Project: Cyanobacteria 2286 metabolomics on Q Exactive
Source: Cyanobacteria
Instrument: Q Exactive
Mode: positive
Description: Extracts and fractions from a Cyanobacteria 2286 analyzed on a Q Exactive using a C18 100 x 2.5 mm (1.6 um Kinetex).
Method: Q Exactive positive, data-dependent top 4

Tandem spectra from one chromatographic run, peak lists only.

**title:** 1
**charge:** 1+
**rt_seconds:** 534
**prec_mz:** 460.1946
mass/charge	RelativeIntensity
391.1473	100
414.1628	32
373.1376	14
409.1570	14
337.1147	8
277.0068	8
396.1526	7
437.1814	4
355.1288	3

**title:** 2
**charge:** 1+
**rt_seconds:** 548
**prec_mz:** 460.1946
mass/charge	RelativeIntensity
391.1471	100
373.1351	41
414.1600	18
337.1188	14
396.1573	13
409.1602	9
355.1266	7
241.1327	4
119.0437	4
174.9217	3
98.9455	3
100.9546	3
72.9130	3
55.0781	3

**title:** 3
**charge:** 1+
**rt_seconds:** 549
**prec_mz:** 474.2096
mass/charge	RelativeIntensity
405.1628	100
387.1514	25
428.1783	25
423.1757	15
351.1320	11
410.1711	8
369.1388	5
291.0214	5
101.1278	4
436.3249	4
253.8504	4
150.1322	4
287.0289	4

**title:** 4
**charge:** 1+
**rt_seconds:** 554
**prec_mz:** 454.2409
mass/charge	RelativeIntensity
56.9654	100
367.1836	100
349.1741	19
385.1970	18
390.2048	16
331.1643	12
301.2067	8
91.8642	5
221.0446	5
67.9866	4
50.0009	4

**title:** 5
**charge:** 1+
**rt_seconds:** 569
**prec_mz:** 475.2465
mass/charge	RelativeIntensity
475.2473	100
395.2907	15
242.2313	7
441.0806	7
68.0595	6
216.1767	6
345.9677	6
111.8873	6
